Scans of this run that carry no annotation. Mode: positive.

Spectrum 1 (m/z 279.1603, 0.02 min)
149.0233 ... 100; 229.9229 ... 6; 220.8863 ... 4; 180.8947 ... 4; 239.9222 ... 4; 179.0354 ... 3; 220.9724 ... 3; 269.9983 ... 2; 95.0848 ... 2; 201.0475 ... 2

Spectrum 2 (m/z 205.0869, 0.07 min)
164.9205 ... 100; 205.0861 ... 52; 178.9599 ... 12; 162.9292 ... 7; 201.1849 ... 5; 166.0042 ... 5; 115.8897 ... 5; 101.8666 ... 4

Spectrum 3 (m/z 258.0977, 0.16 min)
241.1038 ... 100; 240.2088 ... 55; 198.1836 ... 24; 226.1971 ... 24; 223.2480 ... 23; 216.9860 ... 21; 199.1298 ... 20; 202.0574 ... 13; 106.0693 ... 12; 142.1818 ... 8

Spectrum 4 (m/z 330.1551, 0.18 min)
211.0473 ... 100; 312.1504 ... 56; 186.1220 ... 46; 244.9908 ... 38; 313.1689 ... 37; 254.1449 ... 26; 258.3161 ... 25; 248.1208 ... 17; 272.0200 ... 16; 128.8851 ... 16

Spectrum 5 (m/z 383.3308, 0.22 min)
365.2250 ... 100; 284.8722 ... 29; 325.1095 ... 20; 322.9087 ... 16; 247.2222 ... 16; 366.1293 ... 15; 298.9568 ... 11; 323.7876 ... 9; 157.1382 ... 9; 295.1896 ... 7

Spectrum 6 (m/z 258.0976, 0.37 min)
241.1531 ... 100; 181.0563 ... 90; 240.1249 ... 71; 239.2056 ... 67; 197.2200 ... 66; 216.9357 ... 63; 182.0845 ... 58; 172.8596 ... 44; 212.9153 ... 33; 81.0294 ... 33

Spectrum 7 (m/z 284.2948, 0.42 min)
266.2032 ... 100; 267.1940 ... 90; 249.2173 ... 33; 225.0538 ... 11; 227.0397 ... 10; 224.0646 ... 10; 178.1681 ... 9; 223.0090 ... 9; 164.9089 ... 8; 125.1677 ... 6

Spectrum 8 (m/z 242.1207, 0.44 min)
224.1661 ... 100; 157.0924 ... 68; 225.1969 ... 51; 200.1368 ... 44; 182.0551 ... 43; 182.9975 ... 18; 154.1554 ... 16; 145.0350 ... 14; 215.1209 ... 12; 199.1375 ... 12

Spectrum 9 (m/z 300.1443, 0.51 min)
283.2380 ... 100; 282.2112 ... 40; 215.0575 ... 23; 242.1590 ... 21; 170.1829 ... 15; 263.9468 ... 12; 99.1305 ... 11; 157.0138 ... 9; 243.0995 ... 9; 198.0404 ... 8

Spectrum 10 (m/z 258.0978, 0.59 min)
241.2906 ... 100; 240.2122 ... 28; 200.0885 ... 19; 149.0188 ... 12; 198.1240 ... 9; 113.1122 ... 6; 163.0248 ... 6; 216.0360 ... 6; 141.9044 ... 5; 106.1270 ... 5

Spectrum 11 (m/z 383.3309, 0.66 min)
365.1723 ... 100; 284.9102 ... 46; 322.9884 ... 41; 247.1470 ... 23; 366.1946 ... 20; 299.1251 ... 16; 338.9791 ... 15; 347.0963 ... 14; 253.3154 ... 13; 298.2785 ... 13

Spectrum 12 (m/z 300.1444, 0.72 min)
282.1260 ... 100; 283.2171 ... 45; 125.1618 ... 17; 199.0477 ... 15; 157.0766 ... 11; 240.2024 ... 10; 214.8350 ... 10; 217.0100 ... 9; 264.3179 ... 9; 241.2153 ... 7

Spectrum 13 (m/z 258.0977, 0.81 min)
239.9713 ... 100; 216.9192 ... 81; 198.2177 ... 75; 241.1238 ... 53; 222.0701 ... 48; 235.2328 ... 38; 199.0045 ... 31; 126.1058 ... 31; 195.0382 ... 25; 140.0784 ... 23

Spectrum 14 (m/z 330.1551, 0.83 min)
330.1516 ... 100; 211.0214 ... 26; 186.1232 ... 18; 267.0985 ... 10; 312.7255 ... 10; 245.0603 ... 7; 313.3300 ... 5; 295.0987 ... 4; 253.0548 ... 4; 288.9363 ... 4

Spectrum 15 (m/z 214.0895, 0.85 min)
196.1125 ... 100; 197.0956 ... 85; 155.1647 ... 44; 158.1127 ... 36; 140.9392 ... 35; 179.2029 ... 31; 195.1475 ... 31; 98.0790 ... 16; 186.0400 ... 15; 100.0593 ... 12

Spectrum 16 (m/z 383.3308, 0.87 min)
365.1412 ... 100; 284.8832 ... 40; 322.9850 ... 27; 247.2334 ... 15; 298.9746 ... 13; 271.2710 ... 13; 324.9857 ... 12; 239.1550 ... 11; 257.1986 ... 10; 291.0376 ... 10

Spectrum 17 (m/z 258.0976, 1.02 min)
258.0968 ... 100; 240.1403 ... 49; 241.0758 ... 22; 168.0949 ... 14; 121.0847 ... 14; 215.1176 ... 12; 230.0412 ... 11; 198.0157 ... 10; 128.1337 ... 7; 110.9368 ... 6

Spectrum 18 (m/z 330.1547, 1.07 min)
211.0273 ... 100; 312.1060 ... 71; 186.0673 ... 70; 244.9124 ... 68; 313.0188 ... 63; 269.9288 ... 39; 285.1370 ... 32; 145.0854 ... 32; 272.1926 ... 22; 254.0008 ... 20

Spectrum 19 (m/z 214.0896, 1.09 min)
197.1087 ... 100; 196.1736 ... 50; 172.1539 ... 33; 141.1571 ... 16; 194.9914 ... 16; 158.0645 ... 14; 186.1668 ... 14; 157.2051 ... 10; 178.9998 ... 7; 122.9791 ... 6

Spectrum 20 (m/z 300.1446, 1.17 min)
283.0782 ... 100; 282.2126 ... 61; 246.0669 ... 21; 256.0363 ... 20; 160.1081 ... 18; 240.9161 ... 17; 258.1646 ... 16; 226.2161 ... 15; 181.1043 ... 14; 162.9934 ... 13

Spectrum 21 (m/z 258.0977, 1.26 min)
240.2451 ... 100; 241.1985 ... 81; 185.9803 ... 61; 198.0612 ... 39; 176.1616 ... 31; 222.9899 ... 25; 133.0772 ... 20; 106.1081 ... 18; 217.0208 ... 15; 161.0800 ... 14

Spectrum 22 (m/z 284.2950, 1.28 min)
266.2361 ... 100; 267.1793 ... 97; 249.3081 ... 33; 227.0423 ... 17; 228.2200 ... 11; 225.0254 ... 10; 203.1628 ... 9; 225.9908 ... 8; 269.2889 ... 8; 164.9276 ... 6

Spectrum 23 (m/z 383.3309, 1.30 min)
383.3319 ... 100; 365.1792 ... 40; 322.9938 ... 11; 284.8917 ... 10; 298.9298 ... 7; 324.9697 ... 7; 253.2842 ... 6; 247.3077 ... 5; 163.0925 ... 5; 159.2018 ... 4

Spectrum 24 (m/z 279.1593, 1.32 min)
149.0233 ... 100; 220.8897 ... 3; 260.8649 ... 3; 239.9195 ... 3; 180.8940 ... 3; 229.9226 ... 2; 220.9698 ... 2; 201.0481 ... 2; 260.8450 ... 2; 145.1798 ... 2

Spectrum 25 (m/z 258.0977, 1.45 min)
241.1663 ... 100; 198.0457 ... 91; 240.1295 ... 79; 186.1467 ... 35; 226.2517 ... 33; 199.1030 ... 25; 214.0806 ... 23; 106.1033 ... 23; 173.1834 ... 21; 81.0748 ... 16

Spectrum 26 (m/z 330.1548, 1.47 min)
210.9951 ... 100; 313.1997 ... 97; 245.0278 ... 70; 270.1859 ... 58; 271.0495 ... 55; 312.2452 ... 52; 186.0869 ... 51; 272.2732 ... 45; 288.0417 ... 37; 186.9968 ... 34

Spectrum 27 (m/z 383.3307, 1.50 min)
365.1857 ... 100; 284.9247 ... 44; 322.9900 ... 34; 366.1221 ... 23; 324.9276 ... 18; 339.0358 ... 10; 163.2104 ... 10; 175.0984 ... 9; 255.2010 ... 8; 301.1262 ... 8

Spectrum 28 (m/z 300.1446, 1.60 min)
283.1407 ... 100; 242.1344 ... 44; 282.1155 ... 41; 240.0681 ... 25; 199.0009 ... 24; 217.0259 ... 22; 214.0915 ... 22; 265.2628 ... 20; 222.0562 ... 17; 148.9509 ... 15

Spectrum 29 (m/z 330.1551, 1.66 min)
313.0073 ... 100; 211.0103 ... 88; 245.0285 ... 72; 312.3248 ... 58; 270.0020 ... 44; 145.1106 ... 34; 246.1711 ... 22; 164.8472 ... 19; 299.8107 ... 15; 186.0569 ... 15

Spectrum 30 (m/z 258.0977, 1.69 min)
240.1667 ... 100; 241.1622 ... 62; 200.1843 ... 27; 186.1378 ... 22; 93.0276 ... 21; 197.1326 ... 18; 229.0796 ... 16; 223.1736 ... 15; 239.2732 ... 15; 121.1588 ... 12

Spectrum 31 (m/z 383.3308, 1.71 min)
365.2404 ... 100; 285.0218 ... 27; 322.9306 ... 17; 325.2294 ... 10; 327.1771 ... 9; 298.9804 ... 8; 320.9279 ... 7; 340.8947 ... 6; 229.2347 ... 6; 245.2413 ... 6

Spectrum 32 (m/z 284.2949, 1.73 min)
267.0706 ... 100; 266.1754 ... 81; 248.2257 ... 31; 224.9654 ... 16; 102.0823 ... 11; 227.1082 ... 11; 129.0775 ... 9; 267.8513 ... 9; 202.2570 ... 8; 214.2206 ... 7

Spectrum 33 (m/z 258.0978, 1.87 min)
241.0932 ... 100; 239.9546 ... 71; 184.1346 ... 30; 216.9879 ... 30; 230.0550 ... 29; 197.8842 ... 26; 168.0783 ... 20; 186.1068 ... 20; 226.1905 ... 14; 215.2167 ... 13

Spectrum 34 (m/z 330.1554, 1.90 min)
330.1575 ... 100; 211.0205 ... 19; 311.9302 ... 17; 313.0047 ... 17; 186.1260 ... 14; 271.0167 ... 12; 244.9698 ... 10; 145.1365 ... 6; 272.0020 ... 5; 270.0346 ... 5

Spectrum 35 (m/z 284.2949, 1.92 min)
284.2988 ... 100; 267.1545 ... 61; 266.2098 ... 35; 248.1575 ... 21; 224.9575 ... 10; 224.1256 ... 6; 102.0621 ... 5; 192.0834 ... 4; 129.0813 ... 4; 186.0724 ... 3

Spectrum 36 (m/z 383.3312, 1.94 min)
365.2238 ... 100; 284.9267 ... 43; 323.0643 ... 29; 247.2777 ... 20; 157.1957 ... 20; 297.8916 ... 15; 366.2773 ... 15; 271.2294 ... 13; 339.1180 ... 9; 323.9629 ... 9

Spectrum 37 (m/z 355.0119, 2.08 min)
308.9696 ... 100; 336.9514 ... 70; 294.9584 ... 54; 292.9726 ... 39; 247.1342 ... 12; 311.0432 ... 11; 239.0645 ... 8; 265.1483 ... 4; 250.9993 ... 2; 263.1348 ... 2

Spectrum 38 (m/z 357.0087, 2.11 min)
311.0054 ... 100; 339.0526 ... 62; 296.9320 ... 50; 295.0032 ... 39; 338.0015 ... 15; 247.1424 ... 13; 310.0919 ... 13; 313.0659 ... 11; 241.0197 ... 10; 296.1591 ... 7

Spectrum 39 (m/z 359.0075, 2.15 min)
341.0142 ... 100; 312.9514 ... 93; 298.9331 ... 61; 296.9807 ... 46; 340.0120 ... 25; 311.9723 ... 22; 297.9385 ... 18; 314.9704 ... 18; 247.1444 ... 17; 296.0339 ... 13

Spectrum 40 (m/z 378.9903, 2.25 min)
332.9242 ... 100; 361.1859 ... 22; 360.2962 ... 12; 347.1169 ... 8; 329.1727 ... 7; 287.2202 ... 7; 370.8296 ... 5; 141.1158 ... 5; 319.1087 ... 4; 334.1112 ... 3

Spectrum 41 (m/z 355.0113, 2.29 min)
323.0749 ... 100; 337.1506 ... 84; 309.0112 ... 45; 336.2585 ... 30; 295.0638 ... 30; 281.2574 ... 17; 293.1757 ... 16; 260.0250 ... 14; 311.1159 ... 13; 310.2180 ... 12

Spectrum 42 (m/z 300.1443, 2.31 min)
283.1269 ... 100; 282.1750 ... 40; 256.0418 ... 14; 255.1441 ... 12; 281.1718 ... 12; 272.1429 ... 10; 283.8106 ... 9; 240.1663 ... 7; 254.2153 ... 6; 239.0356 ... 6

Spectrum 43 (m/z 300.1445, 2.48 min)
283.1217 ... 100; 282.1050 ... 41; 239.1788 ... 29; 199.1331 ... 20; 240.1520 ... 17; 281.2739 ... 15; 241.9280 ... 15; 110.9668 ... 15; 184.2021 ... 13; 197.1450 ... 12

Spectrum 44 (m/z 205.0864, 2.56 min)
149.0339 ... 100; 188.1909 ... 37; 173.1186 ... 5; 87.1195 ... 4; 146.8492 ... 3; 144.9981 ... 3; 161.1840 ... 3; 155.0719 ... 3; 131.0035 ... 3; 172.1756 ... 2

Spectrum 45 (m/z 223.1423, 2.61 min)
205.1586 ... 100; 191.1566 ... 97; 195.2424 ... 21; 135.1219 ... 19; 163.1409 ... 19; 206.1968 ... 18; 165.1158 ... 16; 177.1413 ... 16; 128.9961 ... 12; 159.1064 ... 9

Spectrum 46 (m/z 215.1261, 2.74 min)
215.1255 ... 100; 214.1417 ... 86; 214.0904 ... 10; 215.0971 ... 1; 215.0839 ... 1; 215.1681 ... 1; 215.0544 ... 1; 215.0720 ... 1; 215.1870 ... 1; 214.1839 ... 1

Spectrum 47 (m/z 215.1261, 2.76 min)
198.1890 ... 100; 197.2033 ... 76; 155.0995 ... 26; 158.0937 ... 16; 157.0912 ... 11; 180.2199 ... 11; 109.0388 ... 9; 196.2369 ... 8; 159.0746 ... 6; 153.1750 ... 5

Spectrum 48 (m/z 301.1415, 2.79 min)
257.1049 ... 100; 283.0547 ... 84; 255.2116 ... 30; 284.0979 ... 28; 241.1963 ... 28; 256.2523 ... 26; 229.1584 ... 24; 180.1648 ... 21; 245.1176 ... 19; 269.1312 ... 17

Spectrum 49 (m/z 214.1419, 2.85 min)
197.1779 ... 100; 158.0197 ... 58; 196.1783 ... 33; 169.2002 ... 9; 156.8312 ... 6; 186.1712 ... 5; 179.1996 ... 4; 172.1653 ... 4; 141.1543 ... 4; 156.1839 ... 3

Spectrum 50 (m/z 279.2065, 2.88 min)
205.0167 ... 100; 148.9553 ... 19; 102.1073 ... 5; 251.0887 ... 4; 235.2528 ... 4; 261.1215 ... 3; 86.0459 ... 3; 178.0537 ... 2; 146.1034 ... 1

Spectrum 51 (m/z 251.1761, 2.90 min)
130.0031 ... 100; 117.0128 ... 92; 175.0498 ... 70; 233.1250 ... 39; 59.0747 ... 35; 193.1891 ... 17; 135.0300 ... 10; 102.1403 ... 9; 223.2060 ... 7; 191.1755 ... 6

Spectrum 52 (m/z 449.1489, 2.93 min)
393.0860 ... 100; 337.0234 ... 60; 449.1424 ... 20; 260.9915 ... 17; 328.8320 ... 15; 128.9533 ... 15; 164.9223 ... 6; 383.4286 ... 2; 123.8766 ... 2; 286.3388 ... 2

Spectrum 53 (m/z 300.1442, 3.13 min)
283.1894 ... 100; 282.2472 ... 51; 241.2091 ... 36; 240.2900 ... 24; 281.2083 ... 24; 268.2180 ... 13; 241.9302 ... 11; 99.1043 ... 9; 199.1110 ... 9; 253.2287 ... 7

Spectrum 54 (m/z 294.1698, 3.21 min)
262.1229 ... 100; 277.1512 ... 93; 276.2032 ... 50; 170.1005 ... 22; 259.2806 ... 20; 210.1590 ... 6; 241.2408 ... 6; 224.2173 ... 5; 196.2068 ... 2; 156.1358 ... 2

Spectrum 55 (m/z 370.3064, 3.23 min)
334.2180 ... 100; 352.2773 ... 61; 284.8496 ... 57; 310.0181 ... 42; 244.2126 ... 41; 353.2813 ... 38; 311.0652 ... 38; 161.1776 ... 38; 135.0676 ... 36; 230.2269 ... 31

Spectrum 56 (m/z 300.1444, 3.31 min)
282.2033 ... 100; 283.0861 ... 69; 240.8405 ... 28; 242.0394 ... 19; 215.1478 ... 15; 212.1890 ... 13; 210.1088 ... 11; 285.0121 ... 10; 268.1137 ... 9; 229.1693 ... 9

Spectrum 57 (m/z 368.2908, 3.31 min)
128.9534 ... 100; 164.9290 ... 37; 260.8795 ... 27; 194.1152 ... 21; 266.8777 ... 21; 219.1490 ... 15; 286.8571 ... 13; 368.2865 ... 12; 202.9187 ... 11; 332.2137 ... 10

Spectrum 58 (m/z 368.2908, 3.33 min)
350.1617 ... 100; 310.2563 ... 67; 351.1990 ... 53; 323.9347 ... 40; 287.0204 ... 38; 224.1305 ... 37; 332.1649 ... 33; 194.1642 ... 32; 268.2375 ... 26; 327.0760 ... 25

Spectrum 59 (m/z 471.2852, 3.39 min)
291.1807 ... 100; 453.3086 ... 11; 181.0800 ... 7; 303.2770 ... 5; 304.2209 ... 4; 292.2625 ... 4; 454.2971 ... 3; 411.1321 ... 2; 427.1705 ... 1; 260.2072 ... 1

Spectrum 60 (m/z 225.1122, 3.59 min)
81.0603 ... 100; 153.0869 ... 95; 54.9763 ... 68; 97.0850 ... 13; 207.1752 ... 11; 109.1156 ... 10; 107.0909 ... 5; 135.0851 ... 5; 111.1426 ... 5; 165.1713 ... 4

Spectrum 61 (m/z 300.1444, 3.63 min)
282.2175 ... 100; 283.1946 ... 85; 241.0859 ... 38; 281.2452 ... 35; 240.1190 ... 26; 214.8878 ... 19; 186.1810 ... 15; 256.2718 ... 14; 242.0464 ... 13; 271.0094 ... 13

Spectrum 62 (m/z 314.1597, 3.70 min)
296.2564 ... 100; 225.0453 ... 36; 297.0997 ... 30; 278.2210 ... 14; 257.1215 ... 6; 184.1458 ... 5; 295.2326 ... 4; 201.9865 ... 4; 239.2873 ... 4; 279.2391 ... 3

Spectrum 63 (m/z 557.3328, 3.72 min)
539.1404 ... 100; 557.3339 ... 59; 521.1373 ... 32; 499.1627 ... 28; 497.1330 ... 27; 540.3810 ... 21; 472.0058 ... 20; 473.0033 ... 20; 499.9612 ... 16; 512.8727 ... 15

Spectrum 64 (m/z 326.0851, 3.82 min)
308.0620 ... 100; 309.1778 ... 17; 290.1808 ... 14; 285.0865 ... 8; 266.9935 ... 7; 283.2202 ... 7; 254.2511 ... 6; 240.9699 ... 6; 170.1085 ... 5; 199.1675 ... 5

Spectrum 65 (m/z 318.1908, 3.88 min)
301.1177 ... 100; 300.1569 ... 30; 113.1008 ... 26; 258.1733 ... 6; 276.9633 ... 6; 260.2185 ... 5; 220.0397 ... 5; 188.1952 ... 4; 233.0402 ... 4; 284.0237 ... 4

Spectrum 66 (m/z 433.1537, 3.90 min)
377.0825 ... 100; 433.1570 ... 43; 320.9879 ... 41; 335.1593 ... 33; 279.0776 ... 31; 215.1389 ... 14; 244.9733 ... 14; 223.0211 ... 12; 415.2976 ... 11; 271.2859 ... 6

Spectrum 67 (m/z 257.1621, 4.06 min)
257.1606 ... 100; 239.0741 ... 55; 159.1310 ... 20; 196.8578 ... 13; 240.0755 ... 10; 199.2079 ... 7; 185.1147 ... 5; 211.1195 ... 5; 213.1353 ... 4; 229.0612 ... 4

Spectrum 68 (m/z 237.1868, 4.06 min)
237.1867 ... 100; 152.9182 ... 7; 162.9580 ... 6

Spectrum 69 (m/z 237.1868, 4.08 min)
86.1116 ... 100; 87.1019 ... 60

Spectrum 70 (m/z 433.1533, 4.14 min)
377.0494 ... 100; 320.9694 ... 36; 335.1643 ... 33; 279.0555 ... 32; 215.1206 ... 14; 244.9961 ... 12; 415.3257 ... 11; 223.0313 ... 10; 397.2643 ... 6; 271.1790 ... 5

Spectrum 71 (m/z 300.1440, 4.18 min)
283.1614 ... 100; 215.0167 ... 25; 199.2108 ... 13; 242.2395 ... 11; 258.9149 ... 10; 265.2831 ... 9; 254.0446 ... 9; 227.1953 ... 8; 184.1894 ... 8; 212.2013 ... 7

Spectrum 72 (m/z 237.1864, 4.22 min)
86.1421 ... 100; 87.1138 ... 61

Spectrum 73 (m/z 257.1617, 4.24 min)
239.2034 ... 100; 197.1003 ... 24; 159.0972 ... 21; 240.1921 ... 19; 195.1949 ... 9; 221.1475 ... 9; 211.0254 ... 8; 225.0431 ... 7; 229.8357 ... 6; 184.1993 ... 5

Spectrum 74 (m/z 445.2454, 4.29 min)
429.0757 ... 100; 427.2186 ... 58; 385.0974 ... 21; 409.1302 ... 18; 386.9087 ... 17; 346.9525 ... 15; 333.2591 ... 11; 413.3260 ... 7; 399.2694 ... 6; 363.0718 ... 6

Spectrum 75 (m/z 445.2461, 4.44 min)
445.2425 ... 100; 128.9537 ... 30; 164.9204 ... 26; 341.0163 ... 25; 300.1461 ... 25; 427.3187 ... 20; 409.3107 ... 18; 220.9731 ... 16; 339.6567 ... 16; 399.3050 ... 15

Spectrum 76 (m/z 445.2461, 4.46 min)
429.0234 ... 100; 427.2714 ... 82; 385.1659 ... 21; 409.3164 ... 18; 333.1599 ... 16; 426.3987 ... 13; 403.2550 ... 12; 436.6817 ... 11; 404.1896 ... 10; 360.0678 ... 10

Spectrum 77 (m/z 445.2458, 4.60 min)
428.9651 ... 100; 427.3411 ... 68; 387.1541 ... 28; 409.3342 ... 27; 362.7374 ... 24; 385.2196 ... 21; 234.1558 ... 17; 315.2789 ... 14; 341.1192 ... 11; 373.1543 ... 11

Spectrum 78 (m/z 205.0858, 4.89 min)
205.0882 ... 100; 187.1494 ... 44; 164.9212 ... 42; 121.1014 ... 38; 178.9598 ... 34; 149.1314 ... 27

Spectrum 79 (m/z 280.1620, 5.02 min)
262.2298 ... 100; 263.1950 ... 89; 244.1799 ... 41; 245.1821 ... 33; 206.0780 ... 16; 261.2344 ... 8; 205.1108 ... 6; 178.1339 ... 6; 164.1409 ... 6; 150.0566 ... 4

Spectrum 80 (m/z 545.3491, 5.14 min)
249.9605 ... 100; 527.1624 ... 93; 485.2451 ... 61; 460.1512 ... 47; 487.2652 ... 47; 536.0734 ... 40; 318.1299 ... 31; 445.3988 ... 30; 210.9879 ... 29; 501.1439 ... 26

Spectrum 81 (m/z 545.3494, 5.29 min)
249.9326 ... 100; 485.1085 ... 67; 527.3700 ... 47; 460.1964 ... 43; 487.1799 ... 39; 489.1728 ... 36; 526.4814 ... 34; 164.9874 ... 29; 509.0085 ... 27; 463.2512 ... 25

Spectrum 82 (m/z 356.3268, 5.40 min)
318.2479 ... 100; 338.2075 ... 57; 299.0579 ... 50; 297.0718 ... 24; 320.1862 ... 24; 298.0890 ... 23; 211.2370 ... 20; 296.3376 ... 19; 339.2147 ... 16; 312.1557 ... 14

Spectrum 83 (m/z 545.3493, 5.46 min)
527.3585 ... 100; 486.8635 ... 74; 526.4515 ... 61; 500.9710 ... 36; 528.2545 ... 30; 318.3025 ... 30; 485.1738 ... 29; 509.3875 ... 29; 403.2572 ... 23; 395.1951 ... 23

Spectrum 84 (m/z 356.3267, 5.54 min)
339.2687 ... 100; 318.3739 ... 92; 338.2853 ... 83; 320.1684 ... 72; 341.0353 ... 69; 296.2729 ... 54; 314.8268 ... 42; 311.2266 ... 32; 300.2564 ... 30; 181.1246 ... 27

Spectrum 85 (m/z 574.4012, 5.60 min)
455.1859 ... 100; 485.2025 ... 35; 262.2540 ... 27; 473.2040 ... 26; 101.9172 ... 25; 388.4717 ... 23; 141.1502 ... 22; 139.8773 ... 21; 119.9724 ... 20; 339.4084 ... 20

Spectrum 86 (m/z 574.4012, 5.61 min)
556.4689 ... 100; 555.5056 ... 58; 455.2321 ... 55; 488.3687 ... 50; 514.0773 ... 46; 557.3444 ... 45; 516.3277 ... 32; 485.2145 ... 31; 515.5497 ... 29; 491.5308 ... 27

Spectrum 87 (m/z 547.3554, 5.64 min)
530.3505 ... 100; 529.4480 ... 74; 528.7403 ... 63; 487.1378 ... 33; 538.3006 ... 20; 249.9224 ... 10; 488.4338 ... 9; 539.0114 ... 8; 489.2300 ... 8; 491.3612 ... 7

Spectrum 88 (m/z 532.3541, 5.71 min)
375.1721 ... 100; 431.2348 ... 81; 487.2973 ... 30; 532.3546 ... 5; 319.1091 ... 4

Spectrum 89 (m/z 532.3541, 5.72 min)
487.3138 ... 100; 431.2457 ... 23; 375.1670 ... 1

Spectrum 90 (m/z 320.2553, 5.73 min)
263.0548 ... 100; 264.0345 ... 36

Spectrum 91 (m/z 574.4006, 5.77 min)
556.4252 ... 100; 488.3981 ... 48; 487.2867 ... 28; 557.3743 ... 27; 455.2270 ... 26; 555.6138 ... 24; 514.1915 ... 13; 537.7219 ... 10; 516.1418 ... 8; 515.2328 ... 7

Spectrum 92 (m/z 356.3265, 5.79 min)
285.7934 ... 100; 327.9087 ... 85; 153.0670 ... 83; 296.3316 ... 83; 149.0138 ... 78; 195.9473 ... 77; 254.8302 ... 77; 117.0940 ... 76

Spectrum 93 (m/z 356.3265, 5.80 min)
338.4182 ... 100; 339.1872 ... 78; 318.3708 ... 43; 296.3026 ... 33; 299.2352 ... 33; 330.9893 ... 29; 269.1000 ... 28; 310.2549 ... 28; 181.1366 ... 27; 300.1522 ... 21

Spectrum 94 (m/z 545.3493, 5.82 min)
526.3662 ... 100; 527.6871 ... 24; 185.1570 ... 17; 184.0779 ... 9; 485.1998 ... 5; 369.3115 ... 5; 483.5099 ... 5; 471.5055 ... 5; 509.2618 ... 4; 226.0014 ... 4

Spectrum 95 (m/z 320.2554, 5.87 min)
320.2573 ... 100; 263.0144 ... 24; 264.0051 ... 9; 302.2581 ... 1

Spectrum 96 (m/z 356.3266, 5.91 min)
338.2369 ... 100; 283.1578 ... 60; 284.1251 ... 30; 273.0493 ... 27; 296.2808 ... 24; 255.2392 ... 24; 269.2482 ... 24; 257.1659 ... 24; 279.9811 ... 23; 339.3837 ... 22

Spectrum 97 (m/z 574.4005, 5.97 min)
488.3302 ... 100; 455.3117 ... 68; 487.3004 ... 59; 556.4556 ... 51; 555.5115 ... 40; 481.2204 ... 35; 557.1561 ... 23; 473.1995 ... 21; 417.5028 ... 14; 256.2627 ... 14

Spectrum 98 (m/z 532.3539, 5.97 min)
375.1720 ... 100; 431.2346 ... 85; 487.2971 ... 31; 532.3549 ... 5; 319.1092 ... 4

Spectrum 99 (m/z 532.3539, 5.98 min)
487.2372 ... 100; 431.1962 ... 22; 375.1281 ... 1; 488.1360 ... 1

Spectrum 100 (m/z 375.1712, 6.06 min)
319.1093 ... 100; 375.1722 ... 58; 263.0468 ... 46

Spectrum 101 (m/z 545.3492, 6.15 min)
184.0732 ... 100; 484.1898 ... 27; 185.0766 ... 19; 104.1068 ... 13; 167.9796 ... 9; 483.1858 ... 9; 227.0830 ... 7; 135.0800 ... 5; 172.2060 ... 5; 345.1336 ... 4

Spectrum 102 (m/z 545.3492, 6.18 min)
184.0393 ... 100; 527.2857 ... 82; 526.3091 ... 52; 483.2341 ... 37; 484.1517 ... 36; 485.1560 ... 18; 487.2527 ... 10; 185.0676 ... 10; 528.2021 ... 8; 460.8734 ... 6

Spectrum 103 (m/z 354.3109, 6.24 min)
336.3943 ... 100; 103.1263 ... 89; 337.2454 ... 86; 267.0385 ... 66; 116.1208 ... 63; 175.1898 ... 51; 296.2369 ... 47; 335.7068 ... 36; 298.3071 ... 32; 269.0316 ... 24

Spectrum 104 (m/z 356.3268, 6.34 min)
320.1915 ... 100; 339.2467 ... 99; 337.3573 ... 36; 338.2317 ... 29; 265.2345 ... 19; 227.1261 ... 15; 255.1994 ... 14; 281.1800 ... 13; 267.2144 ... 11; 299.1429 ... 9

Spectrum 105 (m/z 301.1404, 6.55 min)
283.2440 ... 100; 265.2333 ... 41; 282.2300 ... 24; 284.1556 ... 11; 240.1915 ... 8; 245.2257 ... 8; 241.2146 ... 7; 227.2136 ... 7; 199.0383 ... 6; 266.1102 ... 5

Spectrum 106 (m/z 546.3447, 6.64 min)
184.0734 ... 100; 104.1068 ... 35; 185.0769 ... 25; 527.3326 ... 10; 105.1101 ... 8; 186.0776 ... 6; 546.3455 ... 5; 528.3348 ... 5; 124.9997 ... 3; 258.1102 ... 2

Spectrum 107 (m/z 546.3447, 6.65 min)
527.3877 ... 100; 184.1689 ... 27; 528.1892 ... 20; 185.0879 ... 7

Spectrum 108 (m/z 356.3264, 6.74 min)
338.2179 ... 100; 320.3905 ... 74; 339.1717 ... 53; 311.2155 ... 50; 341.1915 ... 32; 296.1334 ... 20; 278.2332 ... 18; 294.2326 ... 16; 123.0565 ... 14; 266.1573 ... 11

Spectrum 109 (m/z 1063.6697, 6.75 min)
544.3422 ... 100; 520.3325 ... 82; 623.4278 ... 27; 647.4423 ... 27; 543.4935 ... 22; 502.3306 ... 13; 526.3079 ... 12; 542.3443 ... 11; 534.3561 ... 6; 558.3542 ... 6

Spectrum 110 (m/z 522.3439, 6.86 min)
184.0733 ... 100; 104.1068 ... 41; 185.0768 ... 37; 186.0775 ... 22; 522.3452 ... 21; 105.1101 ... 13; 504.3349 ... 10; 461.2043 ... 5; 503.3336 ... 5; 106.1106 ... 2

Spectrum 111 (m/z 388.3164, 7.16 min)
371.3035 ... 100; 347.2692 ... 32; 370.0452 ... 20; 346.3450 ... 20; 379.9161 ... 10; 227.2287 ... 9; 201.2129 ... 6; 360.4344 ... 5; 342.3650 ... 5; 260.1761 ... 5

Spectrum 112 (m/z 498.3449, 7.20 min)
184.0458 ... 100; 479.3891 ... 96; 480.3526 ... 80; 185.0740 ... 38; 186.0384 ... 21; 478.4580 ... 4; 104.0910 ... 2; 481.1131 ... 2; 125.0531 ... 2

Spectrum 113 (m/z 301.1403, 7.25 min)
301.1415 ... 100; 245.0786 ... 1

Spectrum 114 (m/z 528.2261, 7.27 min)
472.1644 ... 100; 378.2346 ... 97; 469.2762 ... 32; 448.2822 ... 32; 241.1832 ... 27; 322.1733 ... 26; 510.3300 ... 25; 377.0873 ... 20; 433.1439 ... 19; 387.2782 ... 16

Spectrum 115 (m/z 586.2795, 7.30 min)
96.0805 ... 100; 528.2271 ... 40; 361.2324 ... 11; 362.2348 ... 3; 104.1065 ... 2

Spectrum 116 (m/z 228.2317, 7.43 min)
88.0802 ... 100; 116.1448 ... 39; 130.1572 ... 16; 74.0334 ... 15; 158.1654 ... 6; 195.2382 ... 4; 150.0327 ... 3; 163.0963 ... 3; 81.0914 ... 2; 88.9897 ... 2

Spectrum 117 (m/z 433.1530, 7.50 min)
377.0487 ... 100; 335.1315 ... 35; 320.9896 ... 32; 279.0661 ... 28; 215.1135 ... 12; 244.9493 ... 11; 223.0227 ... 9; 271.1874 ... 5; 159.0392 ... 3; 226.9658 ... 2

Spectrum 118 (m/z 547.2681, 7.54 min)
528.3265 ... 100; 529.3195 ... 63; 184.0037 ... 33; 491.1401 ... 11; 530.3091 ... 8; 487.2748 ... 4; 293.1646 ... 3; 185.1420 ... 2; 490.3568 ... 1; 511.3788 ... 1

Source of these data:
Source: Homo sapiens
Extract: modified Folch chloroform/methanol
Material: plasma
Method: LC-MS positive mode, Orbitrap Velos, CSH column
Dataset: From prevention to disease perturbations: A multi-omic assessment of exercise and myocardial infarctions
